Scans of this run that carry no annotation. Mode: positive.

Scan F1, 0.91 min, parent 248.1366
115.087[45]
135.055[100]
135.079[45]
136.070[64]
188.122[31]
201.128[24]
207.066[42]
217.994[39]
219.096[48]
221.026[37]
221.218[27]
226.952[27]
229.220[45]
232.077[31]
235.020[29]
243.076[40]
248.135[35]

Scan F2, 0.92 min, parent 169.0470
107.085[26]
112.090[36]
125.089[28]
126.067[24]
128.074[33]
128.960[34]
130.006[5]
134.941[17]
139.068[7]
146.028[20]
152.940[30]
152.958[32]
153.059[27]
155.038[45]
158.049[43]
159.013[22]
163.975[9]
164.036[23]
169.045[100]

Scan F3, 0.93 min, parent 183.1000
89.943[27]
97.969[33]
102.090[29]
123.044[29]
125.080[27]
125.987[23]
136.073[17]
139.117[31]
141.959[100]
144.016[17]
156.155[28]
158.978[24]
159.968[23]
166.121[23]
183.102[81]

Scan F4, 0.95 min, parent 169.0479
97.067[36]
146.023[24]
152.958[42]
153.051[29]
155.095[51]
158.024[42]
162.073[62]
165.998[22]
169.045[100]

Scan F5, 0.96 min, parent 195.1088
80.036[23]
84.090[24]
96.861[24]
108.964[16]
111.079[24]
118.871[21]
135.056[34]
136.075[100]
137.063[27]
143.108[22]
152.950[24]
153.066[26]
155.073[28]
155.142[16]
166.036[14]
175.968[22]
177.989[38]
192.071[24]

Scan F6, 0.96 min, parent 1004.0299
89.083[31]
157.081[29]
249.000[25]
356.936[17]
435.100[25]
456.983[18]
498.497[25]
544.532[29]
556.807[17]
657.070[17]
657.972[23]
789.162[18]
819.194[19]
849.932[18]
851.023[20]
861.650[25]
890.044[25]
894.934[12]
901.992[15]
916.794[26]
918.867[12]
922.017[21]
922.144[20]
943.992[100]
945.011[34]
949.534[12]
953.393[16]
976.729[18]

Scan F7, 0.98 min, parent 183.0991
84.960[38]
97.968[8]
125.982[22]
127.970[27]
130.948[11]
137.086[27]
141.960[57]
142.960[30]
142.990[47]
143.996[28]
145.019[44]
153.041[36]
158.971[20]
159.038[37]
159.935[30]
159.969[90]
165.008[23]
165.061[40]
167.830[4]
169.960[28]
172.966[69]
177.979[26]
183.100[100]

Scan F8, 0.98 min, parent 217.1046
114.091[20]
126.074[32]
158.092[15]
173.085[29]
174.988[23]
176.929[25]
187.931[33]
193.009[19]
194.946[28]
197.875[5]
198.049[8]
198.163[6]
212.917[22]
217.102[100]

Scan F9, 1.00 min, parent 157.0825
99.060[38]
106.994[42]
110.074[51]
114.091[38]
125.000[43]
128.951[38]
133.979[32]
134.982[47]
139.017[31]
141.090[39]
146.129[46]
157.084[100]

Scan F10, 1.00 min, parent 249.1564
102.925[18]
135.052[45]
136.073[100]
137.077[19]
137.098[8]
154.086[15]
183.101[17]
183.794[5]
185.006[15]
192.179[13]
203.031[13]
215.963[22]
222.243[21]
229.054[14]
249.156[50]

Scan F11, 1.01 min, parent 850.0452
183.101[19]
188.073[19]
234.962[17]
256.965[17]
299.935[20]
328.960[18]
346.962[16]
408.994[19]
429.847[18]
429.944[15]
431.986[18]
434.959[20]
441.011[19]
515.943[15]
543.959[16]
544.936[22]
563.978[36]
607.979[15]
625.791[13]
675.986[30]
693.990[16]
710.487[15]
765.012[17]
808.003[100]
808.992[56]
818.380[18]
847.953[19]
850.038[30]

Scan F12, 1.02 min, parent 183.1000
81.032[24]
83.083[28]
93.068[33]
97.923[33]
97.966[33]
102.094[28]
109.103[38]
110.861[28]
115.968[36]
130.006[31]
132.982[14]
133.981[27]
140.996[22]
141.088[32]
141.957[59]
143.958[21]
143.997[36]
145.073[38]
149.055[37]
156.135[6]
159.016[37]
159.968[33]
160.983[25]
168.098[34]
173.955[30]
178.066[12]
180.017[24]
183.097[100]

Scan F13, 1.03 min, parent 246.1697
135.053[100]
136.073[76]
190.119[46]
191.878[10]
200.170[39]
204.138[50]
208.977[44]
217.075[30]
224.052[49]
234.072[28]
238.066[42]

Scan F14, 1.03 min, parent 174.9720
109.101[27]
113.058[22]
129.100[34]
132.032[24]
133.009[29]
133.972[18]
136.075[26]
138.998[25]
153.014[26]
156.956[11]
157.999[23]
158.022[22]
158.967[32]
161.870[19]
174.974[100]

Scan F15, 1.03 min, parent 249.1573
111.042[30]
115.078[35]
121.073[26]
123.046[31]
125.087[32]
135.060[39]
136.073[100]
136.131[10]
138.054[31]
154.084[28]
186.109[35]
186.133[10]
209.964[25]
226.006[23]
227.018[37]
249.156[22]

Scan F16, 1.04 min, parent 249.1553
115.091[12]
122.121[10]
135.051[37]
136.054[13]
136.071[100]
137.072[14]
154.079[19]
195.104[19]
197.053[15]
202.131[10]
204.940[12]
207.069[9]
239.984[12]
249.154[11]

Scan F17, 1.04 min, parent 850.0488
168.911[17]
227.924[22]
237.949[29]
256.975[17]
273.913[21]
293.177[22]
299.931[17]
339.948[18]
419.979[18]
489.413[18]
502.033[18]
537.514[17]
563.956[19]
584.580[17]
619.379[21]
638.060[19]
643.870[18]
675.406[18]
675.971[21]
676.988[22]
693.958[20]
693.997[22]
708.913[18]
788.737[18]
805.267[17]
808.007[100]
808.989[35]
810.015[45]

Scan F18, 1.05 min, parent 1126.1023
97.862[16]
160.068[14]
170.203[9]
173.790[15]
188.072[50]
189.070[16]
205.096[100]
206.100[13]
209.072[16]
250.062[11]
276.126[13]
367.214[17]
403.917[14]
483.530[20]
487.075[15]
677.962[12]
680.725[14]
689.731[10]
723.085[16]
774.857[10]
775.034[13]
803.941[18]
898.906[13]
921.989[13]
922.026[10]
923.019[23]
943.987[11]
946.478[18]

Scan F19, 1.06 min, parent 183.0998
95.080[27]
101.951[34]
120.079[23]
120.127[21]
125.100[27]
126.955[42]
133.979[40]
139.019[27]
141.007[23]
141.953[39]
142.967[20]
152.024[42]
159.970[57]
162.012[37]
172.001[39]
172.103[36]
177.986[30]
183.099[100]

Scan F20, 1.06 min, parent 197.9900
84.966[11]
97.104[36]
114.097[31]
114.976[37]
115.965[32]
119.081[42]
156.961[100]
157.999[46]
158.998[35]
169.064[49]
170.962[34]
174.967[67]
174.990[34]
175.011[39]
176.965[54]
178.996[47]
180.065[35]
180.955[36]
181.091[11]

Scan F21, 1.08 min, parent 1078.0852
154.092[24]
157.063[40]
157.085[100]
158.094[34]
257.198[4]
349.805[24]
380.344[4]
485.938[40]
580.811[15]
610.811[27]
689.094[18]
876.430[25]
880.001[26]
905.022[12]
944.037[26]
944.982[19]
960.948[21]
1033.906[29]

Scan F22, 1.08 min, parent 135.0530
86.088[7]
97.988[5]
101.995[6]
115.007[6]
115.970[5]
118.944[6]
124.030[7]
132.036[7]
135.052[100]

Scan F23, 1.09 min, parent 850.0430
131.936[18]
231.938[19]
245.949[21]
267.008[29]
360.740[23]
396.829[19]
411.947[20]
412.945[15]
543.958[16]
544.963[16]
557.064[21]
563.962[19]
565.276[24]
635.976[16]
655.998[25]
675.969[37]
676.083[20]
711.048[32]
711.997[20]
716.824[24]
773.960[18]
790.950[18]
807.998[100]
808.987[44]
809.027[36]
809.958[16]
839.837[25]
850.041[73]

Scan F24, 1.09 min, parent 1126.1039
165.214[20]
188.070[76]
189.081[25]
203.056[33]
205.100[100]
205.127[28]
206.110[47]
207.060[33]
240.117[12]
291.936[18]
307.278[24]
434.855[35]
540.982[27]
677.977[27]
749.811[24]
772.715[25]
790.972[13]
793.979[37]
843.998[31]
880.603[17]
921.996[72]
923.012[28]
924.004[38]
943.984[30]
944.044[36]
945.000[23]
967.402[35]
1029.460[26]

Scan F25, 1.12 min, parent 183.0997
97.967[18]
98.102[13]
104.867[2]
107.050[12]
108.956[16]
113.961[15]
114.961[21]
123.112[10]
124.982[15]
125.013[18]
137.067[23]
137.130[3]
141.958[16]
143.999[16]
159.008[17]
159.972[15]
159.979[24]
162.002[19]
162.019[11]
164.962[14]
170.980[26]
172.202[5]
174.990[23]
180.014[18]
183.097[100]

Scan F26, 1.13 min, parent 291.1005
99.026[32]
101.057[36]
123.046[35]
129.055[50]
133.060[33]
136.926[45]
139.035[31]
145.033[100]
146.032[37]
152.935[48]
160.043[50]
161.055[46]
162.057[81]
164.054[31]
166.054[43]
169.051[43]
185.004[28]
188.065[47]
197.020[38]
204.997[41]
221.035[48]
229.003[41]
242.939[52]
246.043[31]
247.070[36]
250.928[47]
263.081[55]
291.101[41]

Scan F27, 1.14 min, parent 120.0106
96.994[35]
101.947[30]
120.012[100]

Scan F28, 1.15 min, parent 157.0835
89.064[27]
101.005[38]
106.989[65]
112.050[25]
116.975[38]
120.946[40]
128.953[32]
133.984[64]
142.984[39]
149.018[26]
151.003[38]
157.083[100]

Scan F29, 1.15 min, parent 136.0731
89.053[1]
97.990[7]
100.911[4]
118.016[8]
124.010[5]
127.081[2]
136.072[100]

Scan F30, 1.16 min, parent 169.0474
169.046[100]

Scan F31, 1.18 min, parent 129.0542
101.062[62]
103.065[68]
105.035[92]
111.044[70]
111.972[80]
113.070[64]
118.007[68]
127.005[24]
127.032[100]

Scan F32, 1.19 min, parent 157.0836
111.079[35]
119.092[33]
124.974[38]
125.009[43]
133.977[36]
134.980[28]
139.016[21]
141.149[30]
142.984[12]
149.042[38]
153.963[23]
157.084[100]

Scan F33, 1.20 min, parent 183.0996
85.063[8]
85.885[8]
94.859[8]
97.970[10]
102.092[11]
109.030[10]
114.950[8]
115.976[10]
121.102[9]
125.988[8]
136.865[9]
141.959[15]
143.959[10]
150.061[10]
159.018[10]
159.041[9]
159.972[24]
160.045[10]
160.111[8]
161.948[10]
162.914[9]
163.959[8]
165.066[12]
165.089[8]
172.960[10]
180.054[10]
181.083[9]
183.101[100]

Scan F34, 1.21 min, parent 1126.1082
92.995[15]
133.944[20]
147.065[22]
150.891[11]
188.074[28]
189.064[20]
205.095[100]
206.102[29]
209.069[20]
273.005[11]
280.123[18]
342.961[17]
390.925[18]
483.942[12]
538.833[10]
547.883[17]
560.732[21]
677.988[12]
702.894[14]
790.956[11]
883.788[15]
922.015[26]
923.016[30]
931.880[8]
943.994[41]
959.975[9]
1041.293[18]
1102.873[8]

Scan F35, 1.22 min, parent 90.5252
79.017[100]
87.827[12]
88.025[39]

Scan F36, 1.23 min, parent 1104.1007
78.916[14]
181.079[59]
183.100[100]
184.106[49]
185.079[18]
201.114[17]
249.072[20]
445.886[19]
491.444[21]
513.844[23]
517.946[20]
704.308[14]
739.365[22]
768.801[16]
821.758[12]
835.406[21]
861.434[15]
879.672[28]
895.600[23]
943.996[55]
944.063[14]
945.335[16]
971.769[17]
988.944[17]
995.058[14]
1005.947[11]
1009.944[12]
1021.729[16]

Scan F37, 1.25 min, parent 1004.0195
395.725[15]
422.960[35]
456.817[21]
489.902[21]
496.049[29]
514.575[30]
532.917[18]
561.740[10]
562.910[17]
638.945[29]
658.732[12]
686.768[24]
718.434[15]
736.798[40]
750.792[26]
769.954[15]
789.983[19]
790.973[8]
849.944[29]
889.889[21]
901.986[14]
943.983[100]
944.034[43]
945.007[24]
966.710[24]

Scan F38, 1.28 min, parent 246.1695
118.951[32]
135.052[100]
136.074[40]
173.987[30]
184.107[30]
187.101[33]
199.057[26]
222.136[40]
235.083[32]
246.173[62]

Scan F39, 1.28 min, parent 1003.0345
183.109[37]
249.056[42]
259.112[35]
414.831[29]
447.794[18]
533.528[43]
539.046[24]
563.084[24]
568.976[38]
576.892[17]
648.947[31]
664.918[13]
719.719[15]
741.480[35]
750.716[26]
789.994[29]
844.843[34]
902.009[22]
922.034[31]
925.825[25]
940.772[37]
943.989[100]
944.047[40]
944.631[15]
944.992[39]
946.002[52]
946.258[17]
948.940[36]

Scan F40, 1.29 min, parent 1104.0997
167.004[9]
181.078[19]
183.098[100]
184.085[5]
184.107[9]
185.104[12]
186.120[7]
205.022[9]
218.082[12]
226.883[10]
321.938[11]
576.868[4]
641.032[6]
667.855[8]
669.748[11]
764.940[6]
791.191[10]
800.798[10]
829.186[8]
849.961[7]
902.374[11]
922.010[6]
943.999[10]
944.998[4]
945.977[10]
949.136[9]
1006.761[11]

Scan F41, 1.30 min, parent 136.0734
88.891[8]
91.051[6]
115.051[8]
128.849[3]
129.881[8]
136.074[100]

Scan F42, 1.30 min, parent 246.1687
85.035[38]
135.008[26]
135.052[100]
136.038[28]
136.075[28]
142.046[28]
144.080[32]
146.100[22]
169.053[25]
187.101[25]
212.143[30]
213.137[38]
217.072[32]
219.161[22]
221.925[34]
222.145[34]
228.907[8]
229.120[32]
230.030[29]
232.056[28]
246.166[30]

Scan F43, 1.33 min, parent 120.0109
78.985[17]
101.951[30]
108.017[34]
116.013[15]
120.012[100]

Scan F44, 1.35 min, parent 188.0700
117.067[10]
118.064[26]
125.058[18]
125.098[25]
128.985[52]
135.010[5]
142.067[32]
144.075[21]
146.057[55]
152.955[27]
159.081[26]
159.824[18]
169.051[8]
170.962[42]
188.069[100]

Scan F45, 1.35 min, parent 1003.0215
118.864[28]
130.053[39]
154.096[33]
183.099[38]
319.929[27]
350.152[45]
518.498[25]
520.965[19]
529.255[30]
539.014[25]
570.870[35]
608.969[21]
682.880[32]
688.317[34]
714.282[6]
716.729[42]
765.870[34]
775.687[42]
849.897[17]
866.280[20]
910.854[28]
943.980[99]
945.000[100]
945.120[21]
983.004[14]

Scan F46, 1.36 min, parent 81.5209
79.018[100]

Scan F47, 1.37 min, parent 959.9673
228.907[20]
277.947[21]
313.924[14]
345.101[12]
528.761[20]
533.069[12]
637.417[19]
644.516[15]
658.977[18]
673.773[9]
689.005[24]
713.953[11]
714.973[15]
755.852[17]
797.716[14]
825.976[12]
833.820[14]
841.816[18]
842.318[9]
849.943[11]
866.057[21]
867.550[13]
893.791[12]
922.040[10]
950.919[9]
957.981[33]
958.032[24]
959.958[100]

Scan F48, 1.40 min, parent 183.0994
97.971[20]
101.949[22]
112.955[15]
123.037[19]
125.018[17]
125.958[14]
125.980[18]
126.005[6]
131.972[15]
133.979[20]
141.958[35]
143.084[22]
145.963[17]
159.008[14]
159.968[18]
160.073[28]
161.966[18]
165.087[12]
171.962[13]
172.965[12]
183.100[100]

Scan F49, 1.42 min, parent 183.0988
86.060[30]
113.963[17]
114.961[16]
125.980[19]
131.977[12]
140.055[16]
141.955[32]
142.960[18]
142.982[19]
143.988[20]
147.048[16]
152.032[3]
155.115[32]
155.951[18]
159.968[21]
163.969[29]
164.064[19]
165.048[18]
167.089[14]
167.107[13]
172.009[14]
174.113[4]
175.817[19]
177.979[16]
179.105[27]
183.097[100]

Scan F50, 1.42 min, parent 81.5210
79.019[100]
79.518[44]

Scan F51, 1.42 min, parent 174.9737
128.942[34]
132.082[24]
136.082[24]
140.965[35]
144.001[33]
150.935[24]
156.962[28]
158.000[47]
158.029[23]
165.100[34]
169.103[13]
174.973[100]

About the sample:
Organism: Homo sapiens
Instrument: maXis
Extract: ethanol-water (1:1)
Material: hand skin swab
Clinical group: healthy
Method: C18 reverse phase, ESI positive, maXis
Dataset: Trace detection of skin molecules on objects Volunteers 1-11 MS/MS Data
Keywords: proteomics
